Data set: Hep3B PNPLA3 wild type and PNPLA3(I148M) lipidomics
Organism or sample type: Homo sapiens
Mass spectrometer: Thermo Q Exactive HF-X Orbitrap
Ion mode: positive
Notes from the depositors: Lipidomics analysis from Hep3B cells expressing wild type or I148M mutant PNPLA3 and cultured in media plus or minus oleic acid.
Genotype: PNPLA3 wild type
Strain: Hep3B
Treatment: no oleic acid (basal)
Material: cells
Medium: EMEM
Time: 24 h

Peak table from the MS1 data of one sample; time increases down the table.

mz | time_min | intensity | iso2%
752.6757 | 18.73 | 5.4e6 | 16
369.3513 | 18.73 | 5.0e6 | -
1399.9638 | 18.73 | 4.4e6 | 39
678.6755 | 18.73 | 4.0e6 | 14
660.6649 | 18.73 | 3.1e6 | 26
1421.9413 | 18.73 | 2.0e6 | -
795.6469 | 18.73 | 1.7e6 | -
757.6312 | 18.73 | 1.4e6 | 16
941.8035 | 18.73 | 1.1e6 | -
547.4717 | 18.73 | 7.6e5 | -
722.7129 | 18.73 | 7.4e5 | -
923.7249 | 18.73 | 6.4e5 | -
871.6781 | 18.74 | 2.6e6 | -
663.5706 | 18.74 | 2.2e6 | -
726.6598 | 18.74 | 1.9e6 | 21
295.2265 | 18.74 | 1.2e6 | -
783.6456 | 18.74 | 1.0e6 | -
1450.9806 | 18.74 | 9.6e5 | -
277.2160 | 18.74 | 9.3e5 | -
685.5544 | 18.74 | 7.6e5 | -
855.7266 | 18.74 | 7.3e5 | -
716.6302 | 18.74 | 5.5e5 | -
778.6915 | 18.76 | 5.7e6 | 20
845.6619 | 18.76 | 2.9e6 | -
967.8191 | 18.76 | 1.7e6 | -
861.6366 | 18.76 | 1.0e6 | -
887.6509 | 18.76 | 9.2e5 | 27
828.7099 | 18.76 | 9.1e5 | -
892.7385 | 18.79 | 7.3e6 | -
897.6939 | 18.79 | 1.3e6 | -
922.7224 | 18.79 | 1.0e6 | -
650.6818 | 18.79 | 6.7e5 | -
890.7782 | 18.79 | 6.5e5 | -
916.7942 | 18.79 | 6.0e5 | -
1493.0211 | 18.80 | 6.3e6 | -
1425.9789 | 18.80 | 4.9e6 | 36
573.4872 | 18.80 | 1.1e6 | -
776.7482 | 18.80 | 6.2e5 | -
602.5221 | 18.80 | 5.6e5 | -
894.8097 | 18.82 | 1.1e6 | -
764.7469 | 18.82 | 7.5e5 | -
1447.9561 | 18.83 | 2.1e6 | -
790.7598 | 18.83 | 1.3e6 | -
1378.9749 | 18.83 | 6.1e5 | 46
858.6922 | 18.85 | 1.3e6 | -
868.7941 | 18.86 | 7.8e5 | -
883.7333 | 18.86 | 7.7e5 | -
866.7781 | 18.86 | 6.0e5 | -
919.7562 | 18.88 | 3.3e6 | -
968.7695 | 18.88 | 2.9e6 | 43
854.7238 | 18.88 | 1.1e6 | -
682.6144 | 18.88 | 8.0e5 | -
995.7852 | 18.88 | 7.4e5 | -
1404.9898 | 18.89 | 2.3e6 | 41
923.7142 | 18.89 | 8.3e5 | 25
942.7544 | 18.91 | 5.7e6 | -
1451.9941 | 18.91 | 2.8e6 | 37
805.7133 | 18.91 | 1.8e6 | -
947.7096 | 18.91 | 1.1e6 | -
599.5030 | 18.91 | 7.1e5 | -
689.5834 | 18.91 | 6.2e5 | -
488.4821 | 18.91 | 6.1e5 | -
1473.9712 | 18.92 | 1.4e6 | -
809.6623 | 18.92 | 6.4e5 | -
1431.0058 | 18.97 | 4.2e6 | 41
1413.9789 | 18.97 | 8.0e5 | -
1481.0201 | 18.97 | 5.9e5 | -
899.7695 | 18.97 | 5.6e5 | -
821.6627 | 18.98 | 3.9e6 | -
847.6768 | 18.98 | 3.0e6 | 22
895.8121 | 18.98 | 7.9e5 | -
896.7105 | 18.98 | 6.2e5 | -
650.6814 | 18.98 | 6.2e5 | -
874.6998 | 19.00 | 1.3e6 | -
837.6368 | 19.00 | 1.2e6 | -
863.6510 | 19.00 | 9.1e5 | -
889.6684 | 19.00 | 8.3e5 | 32
868.7914 | 19.00 | 6.8e5 | -
1495.0360 | 19.01 | 4.3e6 | -
1368.9826 | 19.03 | 6.3e5 | -
1366.9754 | 19.04 | 1.5e6 | -
367.3356 | 19.04 | 1.5e6 | -
1519.0340 | 19.04 | 8.7e5 | -
687.5682 | 19.04 | 7.4e5 | -
813.6366 | 19.06 | 4.7e6 | 23
576.5058 | 19.06 | 1.6e6 | -
297.2421 | 19.06 | 9.7e5 | -
1397.9463 | 19.06 | 5.8e5 | -
787.6216 | 19.07 | 5.3e6 | 24
1457.0208 | 19.07 | 4.1e6 | 39
848.7332 | 19.07 | 3.2e6 | 18
682.6134 | 19.07 | 2.0e6 | -
808.7394 | 19.07 | 1.3e6 | -
1546.3192 | 19.07 | 1.3e6 | 72
709.6228 | 19.07 | 1.1e6 | -
1572.3359 | 19.07 | 1.1e6 | -
1375.9635 | 19.07 | 9.5e5 | -
786.2258 | 19.07 | 7.2e5 | -
782.7218 | 19.07 | 6.2e5 | -
898.7203 | 19.07 | 5.8e5 | -
1563.2974 | 19.07 | 5.7e5 | -
1001.9039 | 19.07 | 5.5e5 | -
1599.3548 | 19.07 | 5.5e5 | -
745.6255 | 19.09 | 5.9e6 | -
549.4874 | 19.09 | 5.6e6 | -
467.4091 | 19.09 | 4.4e6 | -
822.7158 | 19.09 | 4.0e6 | 19
1515.3497 | 19.09 | 2.5e6 | 51
1541.3637 | 19.09 | 2.3e6 | 57
796.7037 | 19.09 | 1.7e6 | -
761.6057 | 19.09 | 1.6e6 | -
1489.3352 | 19.09 | 1.6e6 | 57
1520.3046 | 19.09 | 1.5e6 | 55
214.3888 | 19.09 | 1.3e6 | -
1367.9775 | 19.09 | 1.3e6 | -
1494.2884 | 19.09 | 9.9e5 | -
279.2315 | 19.09 | 8.2e5 | -
1392.9901 | 19.10 | 6.0e6 | 46
369.3512 | 19.10 | 4.8e6 | -
547.4716 | 19.10 | 4.8e6 | -
493.4246 | 19.10 | 4.8e6 | -
944.7692 | 19.10 | 4.0e6 | -
994.7848 | 19.10 | 4.0e6 | 41
523.4724 | 19.10 | 3.7e6 | -
906.7544 | 19.10 | 2.3e6 | 29
854.7229 | 19.10 | 2.2e6 | -
724.6817 | 19.10 | 1.4e6 | -
1567.3793 | 19.10 | 1.2e6 | 80
339.2890 | 19.10 | 8.6e5 | -
772.9317 | 19.10 | 8.4e5 | -
760.5249 | 19.10 | 8.3e5 | -
383.3303 | 19.10 | 8.0e5 | -
799.2691 | 19.10 | 7.0e5 | -
1594.3984 | 19.10 | 6.7e5 | -
878.8169 | 19.10 | 6.4e5 | -
776.7491 | 19.10 | 5.9e5 | -
1401.9791 | 19.12 | 3.4e6 | 38
520.5084 | 19.12 | 2.5e6 | -
750.6963 | 19.12 | 1.7e6 | -
725.6876 | 19.12 | 1.6e6 | -
452.3941 | 19.12 | 9.3e5 | -
1396.0003 | 19.12 | 8.0e5 | -
956.7687 | 19.12 | 6.2e5 | -
1521.0480 | 19.12 | 5.8e5 | -
804.7785 | 19.13 | 4.8e6 | 20
778.7640 | 19.13 | 3.2e6 | 23
688.6242 | 19.13 | 1.6e6 | -
973.7247 | 19.13 | 1.1e6 | -
923.7144 | 19.13 | 6.2e5 | -
1423.9579 | 19.15 | 1.4e6 | -
1483.0351 | 19.15 | 8.5e5 | -
779.6947 | 19.15 | 6.1e5 | -
830.7246 | 19.16 | 2.9e6 | -
804.7111 | 19.16 | 2.6e6 | -
1449.9719 | 19.16 | 2.5e6 | -
839.6519 | 19.16 | 2.4e6 | -
519.4403 | 19.16 | 1.8e6 | -
1427.9938 | 19.18 | 6.2e6 | 48
874.7491 | 19.18 | 1.8e6 | 27
892.7384 | 19.18 | 1.7e6 | -
573.4869 | 19.18 | 1.5e6 | -
574.4907 | 19.18 | 1.0e6 | -
518.4927 | 19.18 | 8.4e5 | -
1593.3959 | 19.18 | 5.7e5 | -
601.5186 | 19.19 | 2.5e6 | -
889.6675 | 19.21 | 1.5e6 | -
924.7678 | 19.21 | 1.1e6 | -
689.6268 | 19.21 | 7.9e5 | -
863.6504 | 19.21 | 6.7e5 | -
1479.0091 | 19.21 | 6.0e5 | -
873.6926 | 19.22 | 3.4e6 | -
847.6765 | 19.22 | 2.9e6 | -
865.6613 | 19.22 | 8.5e5 | -
900.7632 | 19.22 | 8.4e5 | -
860.7088 | 19.22 | 6.0e5 | -
1475.9862 | 19.23 | 2.0e6 | 49
754.6913 | 19.26 | 4.1e6 | -
1454.0094 | 19.26 | 3.7e6 | 52
886.7243 | 19.26 | 5.4e5 | -
1407.0051 | 19.28 | 1.4e6 | 38
724.6812 | 19.28 | 1.3e6 | -
467.3150 | 19.28 | 1.0e6 | -
698.6651 | 19.28 | 8.8e5 | -
578.5216 | 19.28 | 6.9e5 | -
901.6464 | 19.29 | 3.0e6 | 28
936.7417 | 19.29 | 2.9e6 | -
781.6127 | 19.29 | 1.6e6 | -
1250.1356 | 19.29 | 1.5e6 | -
671.5027 | 19.29 | 1.3e6 | -
399.2520 | 19.29 | 1.2e6 | -
1267.1580 | 19.29 | 1.2e6 | 35
713.5501 | 19.29 | 1.1e6 | -
603.4404 | 19.29 | 1.1e6 | -
535.3778 | 19.29 | 1.0e6 | -
739.5687 | 19.29 | 9.8e5 | -
455.3149 | 19.29 | 9.0e5 | -
664.6960 | 19.29 | 8.5e5 | -
727.5656 | 19.29 | 8.4e5 | -
591.4402 | 19.29 | 8.0e5 | -
1744.4050 | 19.29 | 8.0e5 | -
523.3774 | 19.29 | 7.6e5 | -
645.4886 | 19.29 | 7.0e5 | -
659.5106 | 19.29 | 7.0e5 | -
509.3619 | 19.29 | 6.9e5 | -
577.4245 | 19.29 | 6.9e5 | -
959.7871 | 19.29 | 6.5e5 | -
400.3205 | 19.29 | 5.5e5 | -
932.7697 | 19.31 | 1.2e6 | -
551.5030 | 19.31 | 1.0e6 | -
441.2988 | 19.31 | 6.1e5 | -
949.7253 | 19.32 | 2.5e6 | -
892.7950 | 19.32 | 8.8e5 | -
996.8009 | 19.34 | 3.4e6 | 44
975.7407 | 19.34 | 1.2e6 | -
965.6991 | 19.34 | 8.9e5 | -
536.4379 | 19.34 | 8.2e5 | -
901.7668 | 19.34 | 6.6e5 | -
1222.1034 | 19.34 | 6.2e5 | -
991.7143 | 19.34 | 5.8e5 | -
1433.0205 | 19.35 | 3.0e6 | 48
958.7852 | 19.35 | 8.5e5 | -
1565.4120 | 19.35 | 6.8e5 | -
866.7780 | 19.35 | 5.8e5 | -
1497.0505 | 19.37 | 3.5e6 | 42
827.6518 | 19.37 | 1.6e6 | 19
1415.9911 | 19.37 | 7.0e5 | -
545.4563 | 19.37 | 6.3e5 | -
589.5187 | 19.37 | 6.0e5 | -
811.6779 | 19.38 | 5.4e6 | 27
535.4713 | 19.38 | 2.2e6 | -
801.6367 | 19.38 | 1.8e6 | -
836.7312 | 19.38 | 1.8e6 | -
561.4870 | 19.38 | 1.3e6 | -
863.7515 | 19.38 | 8.0e5 | -
790.6914 | 19.38 | 7.1e5 | -
889.7683 | 19.38 | 5.7e5 | -
785.6623 | 19.40 | 5.7e6 | 24
856.7385 | 19.40 | 5.2e6 | -
495.4405 | 19.40 | 1.9e6 | -
550.4910 | 19.40 | 1.3e6 | -
976.7941 | 19.40 | 1.1e6 | -
509.4563 | 19.40 | 1.1e6 | -
481.4251 | 19.40 | 9.9e5 | -
688.5201 | 19.40 | 8.8e5 | -
546.2848 | 19.40 | 7.3e5 | -
1442.0066 | 19.40 | 6.7e5 | -
595.4714 | 19.40 | 6.0e5 | -
1684.4478 | 19.40 | 5.6e5 | -
743.6775 | 19.40 | 5.4e5 | -
1459.0364 | 19.41 | 4.9e6 | 35
915.6832 | 19.41 | 3.9e6 | -
889.6672 | 19.41 | 3.2e6 | -
950.7791 | 19.41 | 2.1e6 | -
924.7705 | 19.41 | 1.8e6 | -
911.7666 | 19.41 | 1.7e6 | 19
507.4400 | 19.41 | 1.4e6 | -
563.5027 | 19.41 | 8.8e5 | -
623.5024 | 19.41 | 8.0e5 | -
805.7835 | 19.41 | 6.4e5 | -
733.5544 | 19.41 | 6.0e5 | -
523.4719 | 19.43 | 2.6e6 | -
759.6423 | 19.43 | 1.2e6 | 32
778.7647 | 19.43 | 1.1e6 | -
937.7912 | 19.43 | 1.0e6 | 35
804.7800 | 19.43 | 6.9e5 | -
1500.0641 | 19.43 | 5.6e5 | -
533.4559 | 19.44 | 5.9e5 | -
862.7475 | 19.46 | 1.4e6 | -
419.3151 | 19.46 | 1.1e6 | -
888.7641 | 19.46 | 7.3e5 | -
504.0406 | 19.47 | 8.2e5 | -
951.7405 | 19.49 | 2.9e6 | 25
837.6935 | 19.49 | 2.8e6 | 19
1022.8159 | 19.49 | 1.8e6 | 45
1485.0520 | 19.49 | 1.1e6 | 49
709.6230 | 19.49 | 7.7e5 | -
913.7256 | 19.49 | 5.9e5 | -
211.1327 | 19.49 | 5.5e5 | -
996.8008 | 19.50 | 6.8e6 | -
908.7697 | 19.50 | 5.9e6 | 34
1395.0059 | 19.50 | 4.1e6 | 41
1565.4128 | 19.50 | 2.5e6 | 57
682.6137 | 19.50 | 1.6e6 | -
1548.3848 | 19.50 | 1.1e6 | 56
967.7149 | 19.50 | 1.0e6 | 30
853.6673 | 19.50 | 1.0e6 | -
1368.9894 | 19.50 | 9.9e5 | 35
887.7090 | 19.50 | 8.2e5 | -
1001.7568 | 19.50 | 7.6e5 | -
1426.9818 | 19.50 | 7.2e5 | -
925.7247 | 19.52 | 4.7e6 | -
369.3513 | 19.52 | 4.1e6 | -
969.8358 | 19.52 | 1.9e6 | -
941.6991 | 19.52 | 1.8e6 | 37
863.7103 | 19.52 | 1.6e6 | -
1403.9958 | 19.52 | 1.5e6 | -
516.5135 | 19.52 | 9.2e5 | -
931.9163 | 19.52 | 8.8e5 | -
1377.9795 | 19.52 | 7.0e5 | 51
977.8023 | 19.52 | 6.3e5 | -
970.7853 | 19.53 | 2.6e6 | -
951.8835 | 19.53 | 1.6e6 | -
972.8001 | 19.55 | 7.1e6 | -
968.9177 | 19.55 | 2.2e6 | 28
977.7533 | 19.55 | 6.9e5 | -
864.7625 | 19.55 | 6.5e5 | -
383.3303 | 19.56 | 1.2e6 | -
1425.9757 | 19.56 | 7.8e5 | -
1451.0534 | 19.56 | 7.4e5 | -
1250.1366 | 19.58 | 1.1e6 | -
838.7484 | 19.58 | 1.1e6 | -
1478.0060 | 19.58 | 1.0e6 | -
1456.0248 | 19.59 | 2.1e6 | -
1451.9880 | 19.59 | 1.5e6 | -
1268.1634 | 19.59 | 8.8e5 | -
891.6837 | 19.61 | 4.1e6 | 26
926.7834 | 19.61 | 3.9e6 | -
917.6985 | 19.61 | 3.1e6 | 37
865.6684 | 19.61 | 2.5e6 | -
927.7381 | 19.61 | 2.2e6 | 46
952.7981 | 19.61 | 1.8e6 | 26
912.8005 | 19.61 | 1.1e6 | -
1724.4798 | 19.61 | 9.5e5 | -
1750.4940 | 19.61 | 8.4e5 | -
938.8139 | 19.61 | 7.7e5 | -
1405.9995 | 19.61 | 6.7e5 | -
391.2836 | 19.61 | 5.8e5 | -
703.5395 | 19.61 | 5.7e5 | -
1430.0087 | 19.62 | 2.4e6 | 46
1479.0113 | 19.62 | 8.8e5 | -
599.5022 | 19.62 | 8.1e5 | -
597.4877 | 19.62 | 7.5e5 | -
978.8113 | 19.62 | 6.7e5 | -
1001.9038 | 19.62 | 5.8e5 | -
684.6111 | 19.64 | 2.2e6 | -
1458.0314 | 19.64 | 9.1e5 | -
1477.0652 | 19.64 | 8.6e5 | -
841.6674 | 19.65 | 7.3e6 | 31
985.8794 | 19.65 | 2.8e6 | -
999.8189 | 19.65 | 2.8e6 | -
827.6534 | 19.65 | 2.5e6 | -
1700.4766 | 19.65 | 2.2e6 | -
963.9062 | 19.65 | 2.2e6 | -
1726.4936 | 19.65 | 1.2e6 | -
338.3414 | 19.65 | 8.1e5 | -
876.7637 | 19.67 | 7.3e6 | 30
934.7848 | 19.67 | 6.3e6 | -
603.5338 | 19.67 | 4.3e6 | -
1655.4176 | 19.67 | 2.9e6 | -
1647.4457 | 19.67 | 1.9e6 | -
658.5956 | 19.67 | 1.5e6 | -
205.4367 | 19.67 | 1.2e6 | -
438.3786 | 19.67 | 1.2e6 | -
761.5870 | 19.67 | 1.1e6 | -
1628.3942 | 19.68 | 4.0e6 | 70
1673.4587 | 19.68 | 2.0e6 | -
302.7900 | 19.68 | 1.1e6 | -
205.4319 | 19.68 | 9.1e5 | -
1602.3787 | 19.69 | 6.2e6 | 59
815.6524 | 19.69 | 5.4e6 | 14
801.3096 | 19.69 | 2.4e6 | -
520.5079 | 19.69 | 2.2e6 | -
788.2154 | 19.69 | 1.9e6 | -
1618.3567 | 19.69 | 1.6e6 | -
205.1807 | 19.69 | 1.4e6 | -
802.3255 | 19.69 | 1.2e6 | -
1644.3695 | 19.69 | 1.1e6 | -
850.7475 | 19.71 | 6.8e6 | 23
482.4049 | 19.71 | 1.6e6 | -
205.1860 | 19.71 | 1.2e6 | -
1592.3381 | 19.71 | 1.2e6 | -
882.7532 | 19.72 | 6.0e6 | -
1576.3626 | 19.72 | 4.9e6 | 67
1550.3478 | 19.72 | 3.0e6 | 54
214.3879 | 19.72 | 2.9e6 | -
1605.3920 | 19.72 | 1.9e6 | -
1519.3804 | 19.74 | 3.9e6 | -
789.6362 | 19.74 | 2.5e6 | -
825.7356 | 19.74 | 2.0e6 | -
906.8479 | 19.74 | 1.4e6 | -
1435.0372 | 19.75 | 1.1e6 | -
601.5183 | 19.77 | 4.4e6 | -
1654.4147 | 19.77 | 2.2e6 | -
313.3209 | 19.77 | 2.1e6 | -
218.2112 | 19.77 | 7.0e5 | -
902.7798 | 19.78 | 4.9e6 | -
1675.4726 | 19.78 | 4.8e6 | 74
1701.4859 | 19.78 | 4.3e6 | -
1656.4201 | 19.78 | 2.2e6 | -
917.6990 | 19.78 | 2.1e6 | -
1725.4889 | 19.78 | 1.8e6 | -
214.3911 | 19.78 | 1.8e6 | -
1680.4291 | 19.78 | 1.6e6 | -
211.6848 | 19.78 | 7.9e5 | -
211.6899 | 19.78 | 7.4e5 | -
573.4870 | 19.80 | 5.9e6 | -
901.7247 | 19.80 | 4.6e6 | -
927.7411 | 19.80 | 2.4e6 | -
1699.4749 | 19.80 | 2.3e6 | -
813.9078 | 19.80 | 1.7e6 | -
